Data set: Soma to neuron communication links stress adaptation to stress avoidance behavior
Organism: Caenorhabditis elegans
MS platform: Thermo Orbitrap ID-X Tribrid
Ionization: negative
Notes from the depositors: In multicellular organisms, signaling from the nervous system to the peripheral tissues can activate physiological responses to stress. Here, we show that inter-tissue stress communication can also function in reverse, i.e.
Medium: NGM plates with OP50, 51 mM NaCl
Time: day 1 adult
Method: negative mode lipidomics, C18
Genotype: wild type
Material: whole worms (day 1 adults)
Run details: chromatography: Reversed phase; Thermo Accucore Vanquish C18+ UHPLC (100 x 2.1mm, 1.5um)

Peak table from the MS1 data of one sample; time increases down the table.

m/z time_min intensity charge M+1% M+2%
856.6786 19.69 4.5e5 1 61 18
967.7589 19.69 1.1e5 1 73 -
984.6916 19.69 9.7e4 - - -
905.7436 19.69 8.8e4 - - -
418.3251 19.69 4.6e4 - - -
798.7180 19.71 2.5e5 - - -
283.2548 19.71 6.2e4 - - -
283.2744 19.71 5.3e4 - - -
968.8022 19.74 1.8e5 - - -
493.4985 19.74 1.5e5 - - -
917.7437 19.74 6.5e4 - - -
935.7809 19.74 5.6e4 - - -
933.7748 19.76 2.4e5 - - -
943.7589 19.76 2.3e5 1 49 -
313.0782 19.76 2.1e5 - - -
417.3217 19.76 1.4e5 - - -
946.6758 19.76 1.1e5 - - -
727.6567 19.76 9.8e4 - - -
994.8180 19.76 9.1e4 1 81 -
907.7584 19.76 8.4e4 - - -
329.1240 19.76 7.5e4 - - -
314.0097 19.76 6.2e4 - - -
465.3068 19.79 4.0e5 1 28 -
912.4848 19.79 3.9e5 1 53 -
766.6919 19.79 3.7e5 1 59 -
1008.7978 19.79 2.3e5 - - -
950.4306 19.79 2.3e5 - - -
737.6293 19.79 1.9e5 1 56 -
1014.7871 19.79 1.8e5 - - -
1074.7197 19.79 1.3e5 - - -
537.3464 19.79 1.1e5 1 36 -
706.6708 19.79 7.8e4 - - -
350.1604 19.79 5.7e4 - - -
425.3268 19.79 5.2e4 - - -
982.7810 19.82 1.6e5 1 94 -
277.1807 19.82 1.1e5 - - -
369.2826 19.82 1.1e5 - - -
389.2908 19.82 9.0e4 - - -
971.7896 19.82 8.1e4 1 89 -
1010.8085 19.82 6.9e4 1 74 -
397.3319 19.82 4.9e4 - - -
919.7590 19.84 1.2e5 - - -
711.6141 19.84 1.1e5 - - -
870.6942 19.84 1.0e5 - - -
981.7739 19.84 8.7e4 - - -
299.2014 19.84 7.0e4 - - -
956.7628 19.87 5.1e4 - - -
931.7594 19.89 1.2e5 1 71 -
957.7745 19.89 1.1e5 1 62 -
921.7746 19.89 7.8e4 - - -
959.7902 19.92 2.5e5 1 62 -
313.0783 19.92 1.9e5 - - -
290.9686 19.92 1.2e5 - - -
997.8044 19.92 1.2e5 1 65 -
341.9655 19.92 7.9e4 - - -
1006.8188 19.92 6.4e4 1 80 -
877.7123 19.92 5.0e4 - - -
798.7181 19.94 4.1e5 1 59 -
934.7783 19.94 1.6e5 - - -
710.6296 19.94 1.5e5 - - -
996.7975 19.94 9.3e4 - - -
783.7268 19.97 6.6e4 - - -
403.3062 19.97 4.5e4 - - -
283.2559 19.99 7.1e4 - - -
467.3025 19.99 6.9e4 - - -
399.3295 19.99 4.9e4 - - -
701.5933 20.02 7.1e4 - - -
391.3147 20.02 5.5e4 - - -
905.7204 20.02 4.8e4 - - -
768.7076 20.04 3.4e5 1 55 -
947.7904 20.04 2.6e5 1 63 25
973.8060 20.04 2.0e5 1 72 -
994.8187 20.04 1.6e5 1 69 -
891.7281 20.04 9.7e4 - - -
986.7078 20.07 2.0e5 1 60 -
385.3139 20.07 7.9e4 - - -
297.0469 20.07 7.8e4 - - -
1022.8135 20.07 6.5e4 - - -
867.7059 20.07 5.9e4 - - -
985.8051 20.07 5.8e4 1 74 -
283.2727 20.07 5.5e4 - - -
960.6918 20.10 7.3e4 - - -
948.6918 20.12 7.3e4 1 43 -
521.5298 20.12 7.1e4 1 37 -
507.5142 20.15 1.5e5 - - -
992.8036 20.15 1.3e5 - - -
996.8335 20.15 9.1e4 - - -
776.6144 20.15 7.7e4 - - -
879.7283 20.15 6.8e4 - - -
829.6915 20.15 6.5e4 - - -
751.6447 20.15 5.3e4 - - -
961.8058 20.17 1.8e5 1 71 21
935.7907 20.17 1.4e5 1 47 -
782.7234 20.17 1.3e5 - - -
971.7898 20.17 9.9e4 1 83 -
451.3245 20.17 4.5e4 - - -
1010.8135 20.20 7.4e4 1 96 -
955.7595 20.20 7.3e4 1 67 -
974.7074 20.20 6.9e4 1 80 -
881.7224 20.20 6.2e4 1 52 -
893.7211 20.22 9.6e4 1 62 -
263.9496 20.22 7.3e4 - - -
962.7076 20.22 6.1e4 - - -
775.6118 20.25 1.6e5 - - -
391.3055 20.25 8.4e4 - - -
463.3276 20.27 1.1e5 - - -
969.7747 20.27 1.0e5 1 92 -
959.7904 20.27 7.8e4 1 67 -
987.8217 20.27 7.6e4 1 60 -
258.0229 20.27 6.5e4 - - -
949.8029 20.27 4.7e4 - - -
905.7433 20.30 1.2e5 1 62 97
728.5585 20.30 6.2e4 - - -
931.7593 20.35 5.9e4 1 66 -
950.7074 20.37 7.5e4 1 61 -
975.8218 20.40 1.2e5 1 64 -
919.7596 20.40 7.0e4 1 75 100
893.7441 20.40 6.0e4 1 47 93
957.7750 20.40 4.9e4 - - -
994.8194 20.42 1.9e5 1 62 -
961.7490 20.44 6.8e4 1 86 -
831.7071 20.45 5.5e4 - - -
857.7226 20.47 4.9e4 1 64 -
907.7592 20.47 4.6e4 - - -
305.0229 20.49 1.5e5 - - -
996.8342 20.49 9.4e4 1 67 -
766.7281 20.51 5.3e4 - - -
935.7332 20.54 7.4e4 1 44 -
263.9397 20.55 6.5e4 - - -
387.0256 20.57 1.0e5 - - -
350.0095 20.59 1.0e5 - - -
909.5057 20.59 8.2e4 - - -
968.5470 20.59 6.1e4 - - -
933.7745 20.59 5.4e4 1 55 -
952.7232 20.60 5.2e4 - - -
949.7483 20.62 1.4e5 1 60 -
975.7642 20.66 6.7e4 1 61 -
963.7640 20.67 1.1e5 1 61 -
932.8274 20.67 8.0e4 1 85 -
937.7469 20.71 6.6e4 1 63 -
925.7488 20.71 4.5e4 1 59 -
937.7720 20.73 7.9e4 1 66 -
951.7641 20.77 8.1e4 1 71 -
913.7488 20.82 5.3e4 1 82 28
916.8325 20.85 5.0e4 1 82 -
977.7796 20.86 1.0e5 1 67 28
901.7486 20.87 5.5e4 - - -
939.7646 20.87 4.5e4 1 73 -
927.7645 20.89 8.8e4 1 71 24
953.7794 20.94 5.0e4 1 56 27
901.7487 20.98 7.6e4 1 66 -
965.8025 21.00 8.6e4 1 61 22
915.7642 21.01 1.1e5 1 62 23
941.7795 21.04 4.8e4 1 74 -
962.5939 21.06 2.6e5 1 49 14
929.7799 21.08 1.2e5 1 57 -
903.7643 21.08 4.5e4 - - -
955.7952 21.10 5.3e4 1 73 -
917.7798 21.14 6.5e4 1 65 29
993.8326 21.19 9.6e4 1 59 24
943.7951 21.22 1.5e5 1 61 21
341.1452 21.23 4.5e4 - - -
990.6253 21.24 1.2e5 1 56 15
957.8108 21.25 9.2e4 1 78 30
931.7955 21.29 6.9e4 1 65 19
945.8108 21.31 6.1e4 1 60 36
1021.8641 21.37 4.8e4 1 68 -
287.9857 21.38 5.2e4 - - -
971.8267 21.39 1.4e5 1 68 25
1018.6566 21.41 1.1e5 1 56 17
288.0045 21.44 4.7e4 - - -
959.8266 21.45 7.8e4 1 63 21
350.0094 21.49 1.6e5 - - -
305.9866 21.52 7.3e4 - - -
289.9980 21.56 1.5e5 - - -
1046.6882 21.57 8.0e4 1 70 22
289.0341 21.57 8.7e4 - - -
310.2021 21.58 1.9e5 - - -
286.0359 21.59 6.4e4 - - -
289.0303 21.61 9.9e4 1 27 -
283.2537 21.61 4.9e4 - - -
289.9924 21.62 1.6e5 - - -
990.8324 21.62 4.5e4 1 74 29
293.1755 21.64 3.4e5 1 21 -
285.9996 21.64 2.9e5 - - -
432.9531 21.64 8.4e4 - - -
265.9466 21.65 7.5e4 - - -
263.9496 21.67 2.1e5 - - -
474.9637 21.67 5.4e4 - - -
283.2542 21.69 4.8e4 - - -
288.9941 21.70 4.9e5 - - -
1222.0421 21.70 5.0e4 1 76 34
353.1963 21.73 4.5e4 - - -
1004.8483 21.74 4.7e4 - - -
270.2517 21.74 5.1e4 - - -
1018.8641 21.77 6.6e4 1 67 21
283.2549 21.82 5.8e4 - - -
1307.1370 21.84 7.1e4 1 91 51
1304.1659 21.85 1.6e5 1 95 50
391.3055 21.86 8.7e4 - - -
341.9655 21.87 1.1e5 - - -
389.2915 21.88 8.2e4 - - -
277.1806 21.91 1.5e5 - - -
311.1862 21.91 1.0e5 - - -
311.2953 21.91 8.6e4 - - -
290.9685 21.92 2.9e5 - - -
507.3538 21.92 1.2e5 - - -
372.9714 21.92 7.0e4 - - -
369.2826 21.93 8.6e4 - - -
283.2560 21.95 6.5e4 - - -
299.2589 21.95 5.4e4 - - -
292.1916 21.99 9.9e4 - - -
391.3145 21.99 6.9e4 - - -
417.3217 22.00 1.6e5 - - -
283.2543 22.02 5.8e4 - - -
299.2014 22.09 9.3e4 - - -
283.2543 22.09 6.8e4 - - -
297.2796 22.11 9.5e4 - - -
285.2710 22.19 1.3e5 - - -
346.2594 22.23 1.6e5 - - -
301.2170 22.28 7.0e4 - - -
391.2883 22.28 5.7e4 - - -
473.2176 22.29 4.9e4 - - -
283.2744 22.32 6.0e4 - - -
283.2557 22.33 5.6e4 - - -
385.3139 22.33 6.6e4 1 26 -
283.2545 22.36 5.5e4 - - -
297.9890 22.40 5.2e4 - - -
255.2361 22.50 6.7e4 - - -
283.2545 22.50 6.4e4 - - -
265.1478 22.61 7.3e4 - - -
287.9983 22.68 5.1e4 - - -
283.2548 22.69 6.0e4 - - -
257.2397 22.75 6.1e4 - - -
283.2557 22.79 5.5e4 - - -
283.2547 22.82 6.4e4 - - -
325.1841 22.88 6.3e4 - - -
255.2361 22.89 5.6e4 - - -
311.1684 22.95 5.5e4 - - -
292.0248 22.99 7.8e4 - - -
283.2559 23.03 6.3e4 - - -
275.1650 23.04 4.9e4 - - -
613.5591 23.16 4.8e4 - - -
463.3454 23.26 6.5e4 - - -
683.1004 23.31 7.2e4 - - -
283.2543 23.32 5.8e4 - - -
283.2559 23.36 5.7e4 - - -
283.2559 23.70 5.2e4 - - -
283.2559 23.82 5.0e4 - - -
451.3244 24.13 9.8e4 - - -
265.0480 24.15 1.6e5 - - -
283.2559 24.25 5.6e4 - - -
387.9555 24.32 6.1e4 - - -
283.2546 24.37 5.4e4 - - -
283.2549 24.47 4.7e4 - - -
283.2559 24.54 4.8e4 - - -
283.2552 24.65 5.1e4 - - -
283.2558 24.71 4.9e4 - - -
283.2733 24.72 4.6e4 - - -
283.2556 25.01 4.9e4 - - -
283.2546 25.08 5.2e4 - - -
365.2669 25.12 3.1e5 - - -
283.2553 25.20 4.6e4 - - -
337.2358 25.24 1.7e5 1 23 -
452.0158 25.30 5.9e4 - - -
283.2551 25.35 4.8e4 - - -
419.2386 25.47 6.7e4 - - -
283.2558 25.56 5.3e4 - - -
365.9557 25.67 6.2e4 - - -
287.9981 25.70 6.1e4 - - -
474.9776 25.76 4.6e4 - - -
367.0383 25.82 2.0e5 - - -
283.2558 25.82 4.9e4 - - -
283.2555 25.91 5.0e4 - - -
366.2702 25.93 7.4e4 - - -
283.2560 26.01 5.2e4 - - -
285.0354 26.02 1.6e5 - - -
280.9785 26.10 8.6e4 - - -
392.9747 26.12 5.9e4 - - -
447.2698 26.13 9.7e4 - - -
307.9974 26.18 1.0e5 - - -
447.9588 26.21 5.7e4 - - -
449.0413 26.32 1.4e5 - - -
531.0445 26.32 9.3e4 - - -
373.0100 26.34 2.3e5 - - -
317.9765 26.34 1.7e5 - - -
390.0002 26.34 1.6e5 - - -
537.0162 26.34 1.5e5 - - -
399.9792 26.34 1.4e5 - - -
455.0131 26.34 1.4e5 - - -
472.0033 26.34 1.4e5 - - -
369.9969 26.34 1.1e5 - - -
554.0063 26.34 1.1e5 - - -
350.1604 26.34 1.0e5 1 31 -
701.0220 26.34 1.0e5 - - -
619.0192 26.34 9.7e4 - - -
362.9812 26.34 8.6e4 - - -
636.0093 26.34 8.4e4 - - -
403.0205 26.34 8.1e4 - - -
613.0473 26.34 7.9e4 - - -
444.9842 26.34 6.3e4 - - -
718.0127 26.34 6.3e4 - - -
255.0484 26.34 6.2e4 - - -
491.2496 26.34 5.9e4 - - -
526.9877 26.34 5.8e4 - - -
355.9948 26.34 5.6e4 - - -
563.9853 26.34 5.3e4 - - -
294.9867 26.34 4.8e4 - - -
645.9891 26.34 4.6e4 - - -
797.0404 26.35 2.4e5 - - -
291.0072 26.35 2.0e5 - - -
839.0283 26.35 1.9e5 - - -
481.9820 26.35 1.8e5 - - -
480.9845 26.35 1.7e5 - - -
398.9815 26.35 1.6e5 - - -
879.0431 26.35 1.4e5 - - -
407.1918 26.35 1.4e5 - - -
391.1969 26.35 1.4e5 1 21 -
316.9786 26.35 1.4e5 - - -
299.0059 26.35 1.2e5 - - -
485.0027 26.35 1.0e5 - - -
567.0059 26.35 1.0e5 - - -
381.0088 26.35 9.6e4 - - -
402.9997 26.35 9.0e4 - - -
562.9876 26.35 8.8e4 - - -
449.2388 26.35 8.3e4 - - -
465.2337 26.35 7.9e4 - - -
481.2286 26.35 7.2e4 - - -
482.9795 26.35 6.8e4 - - -
567.0269 26.35 6.7e4 - - -
318.9741 26.35 6.6e4 - - -
649.0089 26.35 6.5e4 - - -
453.2338 26.35 6.4e4 - - -
321.0177 26.35 6.4e4 - - -
477.2699 26.35 6.4e4 - - -
485.0235 26.35 6.2e4 - - -
608.9919 26.35 6.0e4 - - -
437.2388 26.35 6.0e4 - - -
297.0953 26.35 5.8e4 - - -
463.0118 26.35 5.8e4 - - -
493.2649 26.35 5.6e4 - - -
319.0021 26.35 5.6e4 - - -
401.0049 26.35 5.4e4 - - -
489.2338 26.35 5.3e4 - - -
487.2544 26.35 5.2e4 - - -
539.2709 26.35 5.2e4 - - -
283.0284 26.35 5.2e4 - - -
535.2757 26.35 5.0e4 - - -
505.2650 26.35 5.0e4 - - -
320.9969 26.35 4.9e4 - - -
400.9766 26.35 4.6e4 - - -
545.0149 26.35 4.6e4 - - -
475.2181 26.35 4.6e4 - - -
593.0201 26.38 3.8e5 1 14 -
675.0229 26.38 2.9e5 1 20 -
757.0257 26.38 2.5e5 - - -
511.0169 26.38 1.9e5 - - -
799.0139 26.38 1.3e5 1 26 -
379.1969 26.38 9.3e4 - - -
475.2544 26.38 7.9e4 - - -
395.1918 26.38 7.6e4 - - -
445.2440 26.38 7.4e4 - - -
433.2439 26.38 7.1e4 - - -
421.2075 26.38 6.1e4 - - -
519.2808 26.38 5.1e4 - - -
389.2176 26.38 5.1e4 - - -
509.2599 26.38 4.8e4 - - -
503.2858 26.38 4.8e4 - - -
427.2332 26.38 4.5e4 - - -
841.0019 26.40 1.0e5 - - -
509.0214 26.43 6.7e4 - - -
610.9601 26.43 6.4e4 - - -
364.9509 26.45 2.2e5 1 6 -
446.9540 26.45 1.3e5 - - -
528.9570 26.45 9.5e4 - - -
345.0152 26.45 8.8e4 - - -
427.0183 26.45 8.0e4 - - -
492.9901 26.45 5.0e4 - - -
282.9480 26.46 3.5e5 1 5 -
410.9870 26.46 5.8e4 - - -
424.8791 26.46 5.2e4 - - -
305.0593 26.46 4.9e4 - - -
276.8743 26.47 7.5e4 - - -
342.8760 26.47 6.4e4 - - -
260.8731 26.48 9.2e4 - - -
256.8655 26.50 6.4e4 - - -
272.8831 26.50 6.2e4 - - -
358.9457 26.51 4.9e4 - - -
447.0344 26.55 4.8e4 - - -
283.0284 26.56 1.1e5 - - -
365.0313 26.57 5.2e4 - - -
